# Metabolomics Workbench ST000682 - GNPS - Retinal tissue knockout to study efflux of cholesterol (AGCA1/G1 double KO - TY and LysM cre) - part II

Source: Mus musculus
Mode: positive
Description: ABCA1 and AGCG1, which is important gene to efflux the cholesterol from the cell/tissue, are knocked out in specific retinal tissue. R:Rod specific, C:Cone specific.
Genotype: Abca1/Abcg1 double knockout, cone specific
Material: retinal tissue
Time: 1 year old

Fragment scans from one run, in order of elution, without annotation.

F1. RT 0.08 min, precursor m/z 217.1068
|m/z|Height|
|-----|-----|
|54.986|5|
|59.060|69|
|98.971|44|
|116.977|39|
|129.062|17|
|155.064|42|
|158.001|40|
|158.008|9|
|176.011|100|
|194.030|10|
|200.119|41|

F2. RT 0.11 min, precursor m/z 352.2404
|m/z|Height|
|-----|-----|
|59.049|5|
|59.057|4|
|59.064|10|
|74.097|64|
|87.046|11|
|101.061|4|
|115.077|8|
|131.074|5|
|149.023|100|
|149.049|4|
|159.063|9|
|173.115|8|
|191.072|6|
|205.086|42|
|218.111|4|
|219.060|8|
|252.962|5|
|279.094|41|
|279.161|23|
|313.139|30|
|313.169|8|
|313.219|8|
|337.105|6|
|337.128|18|
|337.171|11|
|337.212|74|
|337.233|23|
|337.251|17|

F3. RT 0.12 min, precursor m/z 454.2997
|m/z|Height|
|-----|-----|
|101.060|8|
|149.022|42|
|173.110|7|
|205.084|22|
|219.063|7|
|233.174|11|
|279.094|28|
|279.112|7|
|279.164|13|
|295.234|10|
|313.138|23|
|313.151|9|
|313.190|8|
|335.162|8|
|335.304|7|
|337.129|11|
|337.158|16|
|337.209|55|
|337.229|38|
|337.279|19|
|352.111|10|
|352.200|17|
|352.235|62|
|352.258|16|
|352.292|13|
|413.259|10|
|437.262|12|
|454.302|100|

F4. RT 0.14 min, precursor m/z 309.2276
|m/z|Height|
|-----|-----|
|59.052|2|
|59.060|2|
|121.024|6|
|121.036|3|
|149.023|100|
|149.055|20|
|177.058|6|
|233.123|8|
|251.189|24|

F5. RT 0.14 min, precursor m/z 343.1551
|m/z|Height|
|-----|-----|
|59.062|6|
|59.069|4|
|127.084|2|
|149.023|100|
|163.070|11|
|176.020|5|
|177.054|8|
|191.061|3|
|229.076|12|
|229.155|24|
|251.130|9|
|251.148|3|
|251.186|29|
|302.134|3|
|302.156|17|
|309.159|3|
|309.222|21|
|343.152|7|

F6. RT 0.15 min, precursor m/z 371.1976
|m/z|Height|
|-----|-----|
|59.062|100|
|129.054|7|
|149.023|11|
|163.075|9|
|175.133|12|
|203.122|4|
|203.132|3|
|241.134|3|
|251.134|5|
|251.181|6|
|251.195|4|
|255.108|3|
|294.178|3|
|302.146|7|
|309.228|12|
|309.245|7|
|326.865|3|
|337.145|7|
|337.219|63|
|337.932|3|
|343.107|3|
|343.159|5|
|343.246|3|
|354.120|3|
|354.217|9|
|354.247|35|
|354.269|12|
|371.194|17|

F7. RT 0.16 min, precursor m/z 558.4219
|m/z|Height|
|-----|-----|
|59.052|17|
|157.122|6|
|175.130|22|
|193.145|6|
|266.983|6|
|302.138|16|
|319.224|6|
|319.305|6|
|337.216|15|
|337.235|25|
|343.164|9|
|344.863|13|
|351.235|10|
|354.237|25|
|354.257|12|
|354.334|13|
|371.154|8|
|371.193|18|
|371.208|33|
|371.252|15|
|371.328|5|
|379.226|9|
|379.249|8|
|396.204|14|
|396.262|100|
|396.291|6|
|541.395|11|
|558.430|62|

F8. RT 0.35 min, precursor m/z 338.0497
|m/z|Height|
|-----|-----|
|71.038|7|
|88.063|3|
|101.059|4|
|132.076|100|
|132.138|5|
|177.043|54|
|179.040|53|
|303.139|2|
|303.215|3|
|321.222|7|
|338.052|7|

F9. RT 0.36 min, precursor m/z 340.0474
|m/z|Height|
|-----|-----|
|88.114|14|
|112.897|20|
|114.887|11|
|136.058|11|
|173.115|10|
|177.043|35|
|179.040|100|
|181.038|40|
|197.101|14|
|203.934|12|
|279.162|10|
|286.769|29|
|303.163|15|
|303.229|23|
|321.062|17|
|321.097|17|
|321.184|43|
|321.223|14|
|321.253|10|
|323.203|18|
|338.053|19|
|338.092|22|
|338.115|17|
|338.170|43|
|338.217|62|
|338.259|10|
|338.283|11|
|338.348|22|

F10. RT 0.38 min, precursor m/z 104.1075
|m/z|Height|
|-----|-----|
|58.065|50|
|59.072|6|
|60.080|100|

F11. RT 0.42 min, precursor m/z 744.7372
|m/z|Height|
|-----|-----|
|136.940|15|
|218.942|36|
|234.916|36|
|284.808|9|
|292.875|25|
|294.872|10|
|300.947|45|
|308.848|24|
|316.920|100|
|332.893|20|
|398.921|31|
|414.896|14|
|464.791|14|
|466.791|8|
|480.760|12|
|480.926|52|
|496.902|55|
|548.787|14|
|562.762|19|
|562.929|20|
|564.759|12|
|578.734|17|
|578.900|59|
|594.875|20|
|646.761|11|
|660.914|15|
|676.879|48|
|744.740|28|

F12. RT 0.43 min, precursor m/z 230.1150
|m/z|Height|
|-----|-----|
|109.103|3|
|121.105|3|
|136.940|100|
|137.101|8|
|149.130|2|
|195.108|4|
|195.133|7|
|195.145|3|
|213.147|7|
|218.942|43|
|218.983|5|
|230.115|46|

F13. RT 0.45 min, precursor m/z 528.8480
|m/z|Height|
|-----|-----|
|136.940|14|
|176.873|3|
|218.945|3|
|234.917|20|
|236.915|4|
|316.920|5|
|318.920|3|
|327.150|4|
|332.895|17|
|334.890|2|
|414.901|2|
|416.888|3|
|429.153|2|
|429.217|100|
|430.867|2|
|514.864|3|
|528.846|4|

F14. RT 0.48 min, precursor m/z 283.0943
|m/z|Height|
|-----|-----|
|114.967|5|
|119.052|9|
|133.064|15|
|135.080|71|
|136.083|7|
|147.064|17|
|149.025|16|
|150.027|22|
|151.031|32|
|159.080|26|
|181.083|7|
|205.155|6|
|221.148|12|
|225.152|7|
|231.097|10|
|257.058|30|
|263.160|7|
|269.090|16|
|269.116|19|
|274.085|16|
|281.056|6|
|281.082|8|
|281.114|48|
|281.139|100|
|281.167|9|
|281.185|5|
|281.205|6|
|283.094|54|

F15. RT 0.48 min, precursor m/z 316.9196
|m/z|Height|
|-----|-----|
|135.080|6|
|136.940|100|
|149.028|3|
|150.026|3|
|151.029|4|
|159.079|5|
|160.901|3|
|218.941|44|
|223.072|2|
|234.919|16|
|257.056|8|
|265.178|3|
|269.082|3|
|269.114|8|
|274.081|3|
|274.174|3|
|281.080|7|
|281.113|10|
|281.134|23|
|281.168|5|
|281.195|2|
|283.046|2|
|283.097|19|
|283.132|30|
|283.167|3|
|283.194|4|
|299.186|2|
|316.920|19|

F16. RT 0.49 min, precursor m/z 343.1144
|m/z|Height|
|-----|-----|
|136.941|2|
|163.075|2|
|213.051|3|
|218.941|13|
|234.920|5|
|245.120|4|
|261.102|2|
|269.077|3|
|281.114|3|
|281.130|6|
|281.157|2|
|283.095|3|
|283.130|7|
|283.150|4|
|302.145|3|
|316.926|7|
|317.057|5|
|317.115|100|
|317.170|8|
|326.176|3|
|327.083|10|
|327.123|39|
|327.158|15|
|327.206|7|
|327.255|2|

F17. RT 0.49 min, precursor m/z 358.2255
|m/z|Height|
|-----|-----|
|218.942|3|
|229.140|1|
|234.921|1|
|237.139|1|
|245.121|2|
|261.111|2|
|269.112|2|
|276.081|1|
|281.134|2|
|283.104|2|
|283.133|2|
|316.918|2|
|316.933|2|
|317.048|1|
|317.116|31|
|327.084|2|
|327.121|13|
|327.155|5|
|327.189|1|
|327.230|2|
|327.264|1|
|341.100|4|
|342.201|7|
|343.115|16|
|343.151|10|
|343.191|3|
|343.213|1|
|358.228|100|

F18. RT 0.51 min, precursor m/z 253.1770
|m/z|Height|
|-----|-----|
|71.048|4|
|83.051|2|
|107.086|5|
|119.086|15|
|121.096|3|
|123.078|2|
|133.065|12|
|133.083|3|
|135.082|24|
|137.061|4|
|137.098|3|
|147.086|3|
|157.145|3|
|163.076|100|
|165.129|5|
|193.134|4|
|197.093|3|
|221.190|4|
|235.168|5|
|239.116|8|
|239.136|12|
|239.151|7|
|239.204|5|
|253.179|9|

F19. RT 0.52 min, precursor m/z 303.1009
|m/z|Height|
|-----|-----|
|59.063|4|
|131.091|6|
|133.065|12|
|135.082|26|
|136.941|20|
|137.096|7|
|138.938|14|
|151.107|9|
|157.141|6|
|159.121|7|
|163.075|100|
|173.089|3|
|175.108|4|
|207.139|5|
|220.952|6|
|221.109|5|
|235.136|8|
|236.177|5|
|239.085|5|
|239.130|31|
|239.157|15|
|253.087|12|
|253.114|11|
|253.137|23|
|253.152|8|
|253.176|22|
|268.202|7|
|285.199|4|

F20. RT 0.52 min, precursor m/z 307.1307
|m/z|Height|
|-----|-----|
|59.067|4|
|119.083|4|
|133.061|5|
|135.078|4|
|138.940|5|
|163.076|42|
|177.087|8|
|179.103|4|
|205.096|3|
|208.146|6|
|220.946|7|
|225.087|3|
|235.164|6|
|239.085|4|
|239.120|9|
|239.139|12|
|247.136|5|
|253.076|4|
|253.098|15|
|253.140|18|
|253.185|6|
|268.198|4|
|286.187|8|
|286.215|8|
|303.113|100|
|303.146|24|
|303.198|12|
|307.129|25|

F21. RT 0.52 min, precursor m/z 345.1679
|m/z|Height|
|-----|-----|
|59.064|18|
|163.075|56|
|179.146|7|
|221.026|10|
|221.149|6|
|239.117|10|
|239.132|18|
|239.156|9|
|253.121|13|
|253.140|6|
|253.155|12|
|253.170|7|
|253.195|8|
|258.928|8|
|286.221|12|
|302.941|14|
|303.114|100|
|303.143|37|
|303.188|14|
|303.218|11|
|307.069|9|
|307.100|25|
|307.121|6|
|307.146|48|
|307.195|22|
|307.221|13|
|310.245|9|
|328.081|14|

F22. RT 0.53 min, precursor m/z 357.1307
|m/z|Height|
|-----|-----|
|135.084|11|
|155.014|9|
|239.126|13|
|253.088|12|
|253.114|22|
|253.140|34|
|254.160|15|
|274.137|12|
|303.098|48|
|303.124|55|
|303.164|8|
|307.079|16|
|307.124|17|
|307.147|34|
|307.190|33|
|307.252|15|
|328.080|23|
|344.989|9|
|345.134|69|
|345.165|82|
|345.210|84|
|355.104|17|
|355.130|30|
|355.153|100|
|355.193|53|
|355.227|26|
|355.246|26|
|355.278|14|

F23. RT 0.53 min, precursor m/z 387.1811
|m/z|Height|
|-----|-----|
|69.035|3|
|105.071|100|
|119.051|5|
|119.087|3|
|121.066|24|
|127.043|2|
|129.055|3|
|133.065|5|
|147.065|5|
|267.121|5|
|281.101|3|
|303.108|4|
|303.130|3|
|307.129|3|
|345.117|2|
|345.172|7|
|345.212|4|
|355.103|4|
|355.140|5|
|355.169|3|
|355.208|3|
|357.125|5|
|357.160|2|
|368.272|2|
|369.202|3|
|385.172|14|
|385.230|3|
|387.177|78|

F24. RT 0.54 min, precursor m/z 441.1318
|m/z|Height|
|-----|-----|
|121.066|4|
|147.063|2|
|267.124|12|
|281.100|3|
|369.169|3|
|387.180|100|
|404.207|19|
|441.128|6|

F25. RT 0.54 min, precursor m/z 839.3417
|m/z|Height|
|-----|-----|
|387.180|3|
|425.135|33|
|453.165|100|
|839.337|21|

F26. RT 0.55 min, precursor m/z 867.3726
|m/z|Height|
|-----|-----|
|451.729|6|
|453.166|100|
|454.056|19|
|454.251|7|
|454.394|25|
|454.719|41|
|454.881|18|
|455.061|11|
|867.367|33|

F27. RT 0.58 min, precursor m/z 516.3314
|m/z|Height|
|-----|-----|
|102.128|26|
|473.265|100|
|516.331|36|

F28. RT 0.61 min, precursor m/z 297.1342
|m/z|Height|
|-----|-----|
|133.066|100|
|149.023|19|
|150.028|16|
|151.081|2|
|155.017|6|
|247.073|11|
|247.088|6|
|247.151|2|
|247.168|4|
|249.219|7|
|277.161|2|
|277.217|15|
|279.124|6|
|294.934|2|
|295.116|6|
|295.129|4|
|295.159|3|
|295.181|5|
|295.227|5|
|297.133|20|

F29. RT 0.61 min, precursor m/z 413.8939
|m/z|Height|
|-----|-----|
|119.085|23|
|133.066|28|
|149.023|8|
|150.030|13|
|151.100|4|
|161.134|3|
|167.145|3|
|199.114|6|
|206.090|5|
|247.082|21|
|247.131|8|
|277.218|17|
|280.158|5|
|295.116|3|
|295.128|5|
|295.165|2|
|295.183|11|
|295.224|6|
|297.140|14|
|297.191|2|
|297.208|7|
|297.239|2|
|397.200|100|
|397.239|5|
|397.260|8|

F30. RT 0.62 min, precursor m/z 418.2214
|m/z|Height|
|-----|-----|
|115.055|4|
|117.071|6|
|119.087|100|
|120.089|12|
|121.093|4|
|133.066|5|
|135.082|12|
|415.212|62|
|418.224|7|

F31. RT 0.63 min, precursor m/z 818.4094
|m/z|Height|
|-----|-----|
|119.086|13|
|135.080|4|
|281.138|5|
|387.188|20|
|404.211|9|
|415.211|81|
|418.222|2|
|432.237|49|
|460.268|3|
|488.300|5|
|502.316|100|
|504.320|17|
|818.411|22|

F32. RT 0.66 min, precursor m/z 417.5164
|m/z|Height|
|-----|-----|
|119.086|100|
|120.090|72|
|121.093|20|
|133.065|3|
|134.070|2|
|135.080|11|
|136.084|7|
|137.087|3|
|149.060|4|
|282.140|2|
|283.143|3|
|315.125|4|
|353.078|11|

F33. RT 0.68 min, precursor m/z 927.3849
|m/z|Height|
|-----|-----|
|453.166|100|
|455.165|3|
|471.165|2|
|513.116|3|
|513.178|67|
|767.289|2|
|867.360|11|
|927.380|36|

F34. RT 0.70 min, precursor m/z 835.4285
|m/z|Height|
|-----|-----|
|421.219|80|
|437.193|100|
|439.231|3|
|453.167|8|
|715.353|6|
|835.425|36|

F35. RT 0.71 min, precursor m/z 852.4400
|m/z|Height|
|-----|-----|
|437.192|99|
|438.197|100|

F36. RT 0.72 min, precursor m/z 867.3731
|m/z|Height|
|-----|-----|
|437.193|2|
|451.729|5|
|453.166|100|
|454.057|12|
|454.250|5|
|454.395|20|
|454.721|18|
|454.881|14|
|455.063|9|
|867.369|36|

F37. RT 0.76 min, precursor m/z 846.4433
|m/z|Height|
|-----|-----|
|119.086|12|
|135.081|4|
|281.138|13|
|295.118|3|
|397.200|3|
|415.211|100|
|432.237|46|
|473.266|3|
|846.441|31|

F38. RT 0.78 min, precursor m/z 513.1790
|m/z|Height|
|-----|-----|
|119.086|1|
|124.991|1|
|135.080|3|
|173.012|1|
|185.013|2|
|203.025|2|
|235.062|1|
|245.037|2|
|247.068|1|
|251.060|4|
|263.054|1|
|265.074|1|
|269.071|2|
|277.075|2|
|281.137|3|
|293.072|1|
|307.087|2|
|319.085|3|
|337.096|4|
|379.109|8|
|415.210|35|
|443.208|14|
|453.162|24|
|455.175|1|
|460.268|20|
|460.325|2|
|471.168|15|
|513.179|100|

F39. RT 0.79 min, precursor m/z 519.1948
|m/z|Height|
|-----|-----|
|119.085|3|
|251.058|4|
|269.068|2|
|307.085|2|
|337.097|5|
|379.105|7|
|415.211|15|
|416.214|8|
|437.193|77|
|443.206|7|
|453.159|27|
|459.174|14|
|460.273|9|
|471.168|16|
|502.288|3|
|513.178|100|
|519.196|14|

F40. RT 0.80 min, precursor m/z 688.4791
|m/z|Height|
|-----|-----|
|212.238|3|
|230.248|100|
|274.274|48|
|415.212|3|
|437.194|11|
|459.174|3|
|513.185|6|
|519.332|4|
|644.457|37|

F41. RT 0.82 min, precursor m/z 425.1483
|m/z|Height|
|-----|-----|
|133.064|24|
|149.023|100|
|167.029|2|
|205.085|12|
|219.054|3|
|263.120|5|
|263.134|3|
|279.124|20|
|279.163|7|
|395.189|4|
|413.203|16|
|413.243|3|
|425.151|45|

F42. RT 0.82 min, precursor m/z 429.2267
|m/z|Height|
|-----|-----|
|59.065|10|
|117.072|4|
|119.086|94|
|129.052|3|
|133.065|19|
|133.103|66|
|135.082|10|
|147.060|3|
|149.023|88|
|149.097|6|
|205.084|9|
|209.080|4|
|263.129|10|
|279.121|22|
|279.158|17|
|313.121|30|
|351.109|4|
|352.103|8|
|369.182|23|
|413.196|35|
|413.283|17|
|413.331|4|
|425.149|100|
|425.192|4|
|425.227|15|
|425.246|5|
|425.283|4|
|429.223|72|

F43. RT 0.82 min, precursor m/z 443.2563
|m/z|Height|
|-----|-----|
|59.063|41|
|119.087|32|
|133.062|6|
|133.102|33|
|135.082|6|
|147.116|12|
|149.022|34|
|167.037|5|
|205.087|5|
|219.058|6|
|279.116|19|
|279.154|14|
|313.126|18|
|369.184|23|
|396.260|3|
|413.175|7|
|413.196|5|
|413.220|6|
|413.290|4|
|413.331|9|
|425.152|99|
|425.254|13|
|427.882|6|
|429.135|3|
|429.223|100|
|429.316|26|
|431.266|3|
|443.259|20|

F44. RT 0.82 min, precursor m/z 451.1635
|m/z|Height|
|-----|-----|
|135.081|4|
|147.116|4|
|149.025|5|
|165.031|4|
|175.015|5|
|205.085|3|
|263.126|3|
|279.121|8|
|279.155|4|
|313.119|9|
|331.132|9|
|369.181|9|
|377.097|7|
|387.187|7|
|395.105|20|
|413.209|3|
|425.149|26|
|425.291|4|
|429.225|33|
|429.299|9|
|433.139|4|
|434.172|6|
|443.120|4|
|443.204|5|
|443.247|16|
|443.290|3|
|443.333|5|
|451.159|100|

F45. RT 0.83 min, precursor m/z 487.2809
|m/z|Height|
|-----|-----|
|59.063|6|
|453.167|100|
|467.179|33|
|487.280|14|

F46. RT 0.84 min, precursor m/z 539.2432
|m/z|Height|
|-----|-----|
|331.132|16|
|339.036|2|
|377.094|8|
|387.193|11|
|395.102|20|
|433.158|10|
|451.165|100|
|453.167|14|
|467.184|4|
|487.292|3|
|493.211|18|
|507.231|4|
|510.241|3|
|524.258|11|
|539.238|30|

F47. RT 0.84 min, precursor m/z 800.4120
|m/z|Height|
|-----|-----|
|119.087|12|
|135.079|3|
|281.136|6|
|313.119|7|
|331.130|12|
|369.183|39|
|377.094|6|
|386.210|33|
|387.189|9|
|395.102|21|
|397.198|2|
|415.211|63|
|432.235|34|
|433.155|7|
|450.153|2|
|451.163|100|
|453.164|13|
|467.184|4|
|487.276|5|
|493.212|15|
|507.229|5|
|510.241|4|
|524.263|11|
|539.241|60|
|539.310|3|
|800.414|18|

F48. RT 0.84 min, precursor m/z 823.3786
|m/z|Height|
|-----|-----|
|119.087|3|
|281.137|7|
|313.121|10|
|331.128|8|
|369.182|61|
|386.207|31|
|387.194|4|
|395.100|13|
|407.182|4|
|408.184|6|
|409.174|29|
|415.210|100|
|432.238|27|
|433.153|5|
|437.193|84|
|438.195|12|
|439.205|4|
|451.164|71|
|453.168|33|
|454.169|8|
|455.173|20|
|493.213|10|
|522.238|4|
|524.254|8|
|539.243|43|
|800.413|19|
|800.446|6|
|823.370|67|

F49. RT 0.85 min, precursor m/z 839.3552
|m/z|Height|
|-----|-----|
|313.118|5|
|369.182|26|
|377.088|4|
|386.206|15|
|387.193|5|
|395.101|7|
|407.187|6|
|408.186|8|
|409.173|31|
|415.213|46|
|423.152|5|
|424.159|8|
|425.148|29|
|432.241|12|
|437.192|100|
|438.198|10|
|439.196|8|
|451.162|36|
|453.168|81|
|454.171|20|
|455.168|38|
|493.216|7|
|524.252|4|
|539.242|23|
|800.408|13|
|823.382|47|
|823.574|4|
|839.345|13|

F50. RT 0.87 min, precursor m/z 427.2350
|m/z|Height|
|-----|-----|
|59.063|43|
|119.085|3|
|133.065|93|
|171.117|5|
|230.244|4|
|235.134|7|
|251.129|100|
|257.066|2|
|290.268|9|
|313.124|11|
|321.189|3|
|367.190|2|
|369.184|7|
|385.201|26|
|397.200|12|
|402.231|7|
|402.343|2|
|402.393|3|
|427.236|40|

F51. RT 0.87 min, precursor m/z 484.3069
|m/z|Height|
|-----|-----|
|88.113|77|
|101.060|5|
|133.064|6|
|230.246|5|
|251.129|55|
|260.989|11|
|283.172|6|
|290.276|5|
|337.023|43|
|367.184|6|
|369.168|5|
|369.202|6|
|385.203|16|
|393.087|100|
|397.204|13|
|397.260|6|
|402.229|5|
|402.317|6|
|410.313|7|
|427.137|7|
|427.237|69|
|427.344|9|
|449.151|80|
|449.212|10|
|449.275|6|
|449.296|5|
|467.330|5|
|484.306|72|
